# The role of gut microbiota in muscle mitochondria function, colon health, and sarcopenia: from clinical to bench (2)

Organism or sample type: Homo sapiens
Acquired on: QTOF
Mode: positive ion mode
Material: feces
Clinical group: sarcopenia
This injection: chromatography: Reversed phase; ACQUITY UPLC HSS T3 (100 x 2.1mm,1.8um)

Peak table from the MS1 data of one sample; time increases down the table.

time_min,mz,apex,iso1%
4.34,365.243,5.3e2,-
4.34,317.100,4.0e2,-
4.34,699.374,3.7e2,-
4.34,405.245,3.0e2,-
4.34,694.421,1.3e3,73
4.34,696.898,1.2e3,79
4.34,726.405,1.0e3,-
4.34,201.087,5.2e2,-
4.34,264.075,4.9e2,-
4.34,323.188,3.8e2,-
4.34,343.103,3.2e2,-
4.35,491.261,6.8e2,-
4.36,83.086,7.2e2,-
4.36,283.152,5.7e2,-
4.36,183.139,4.9e2,-
4.36,55.054,4.5e2,-
4.37,391.162,5.3e2,-
4.37,721.389,3.0e2,-
4.38,716.434,1.2e3,69
4.38,718.911,1.1e3,58
4.38,194.118,7.2e2,-
4.38,727.400,5.5e2,-
4.38,57.071,5.2e2,-
4.39,359.158,7.3e2,-
4.39,101.096,5.2e2,-
4.39,170.118,4.1e2,-
4.39,516.281,3.9e2,-
4.39,334.236,3.7e2,-
4.39,245.123,3.6e2,-
4.39,484.280,1.1e3,38
4.40,514.291,2.3e2,-
4.41,448.341,6.4e2,-
4.41,383.213,5.9e2,-
4.41,87.044,3.6e2,-
4.42,229.227,1.1e3,-
4.42,738.447,9.1e2,72
4.42,740.924,7.8e2,88
4.42,269.136,5.5e2,-
4.42,227.059,5.5e2,-
4.42,367.208,4.5e2,-
4.42,381.188,2.8e2,-
4.43,507.255,7.8e2,-
4.43,302.986,4.1e2,-
4.43,95.085,2.9e2,-
4.44,713.371,1.6e3,45
4.44,677.373,1.4e3,-
4.44,377.146,1.3e3,-
4.44,645.347,7.7e2,-
4.44,488.285,6.3e2,-
4.44,760.460,6.1e2,83
4.44,609.327,3.4e2,-
4.44,383.156,3.0e2,-
4.45,136.076,1.7e3,-
4.45,641.352,6.3e2,-
4.45,321.178,6.0e2,-
4.45,348.145,3.4e2,-
4.46,762.938,5.5e2,-
4.47,130.159,3.5e2,-
4.48,315.086,6.9e2,-
4.48,539.315,6.7e2,-
4.48,266.175,4.3e2,-
4.48,418.212,4.2e2,-
4.48,220.127,1.5e3,-
4.48,275.109,1.3e3,-
4.48,135.098,5.6e2,-
4.48,782.472,5.4e2,70
4.48,784.950,4.5e2,-
4.48,134.091,3.4e2,-
4.48,484.256,3.3e2,-
4.49,176.103,1.0e3,-
4.49,163.094,8.4e2,-
4.49,309.131,6.0e2,-
4.49,162.087,5.4e2,-
4.49,453.249,3.5e2,-
4.50,311.132,1.2e3,-
4.50,408.273,6.1e2,-
4.50,209.118,4.4e2,-
4.50,282.138,4.3e2,-
4.50,313.128,3.8e2,-
4.50,806.962,3.4e2,-
4.51,265.141,1.5e3,-
4.51,406.258,1.2e3,-
4.51,306.264,4.9e2,-
4.52,804.484,3.7e2,104
4.53,314.160,6.1e2,-
4.53,307.163,4.7e2,-
4.53,104.993,3.7e2,-
4.53,263.127,3.2e2,-
4.53,99.044,4.1e2,-
4.53,227.127,4.1e2,-
4.54,367.220,1.7e3,19
4.54,491.261,9.9e2,-
4.54,241.143,3.9e2,-
4.54,197.154,3.0e2,-
4.55,309.167,5.0e2,-
4.55,197.117,4.3e2,-
4.56,326.100,1.4e3,-
4.56,264.196,5.4e2,-
4.56,293.136,4.8e2,-
4.56,266.175,3.3e2,-
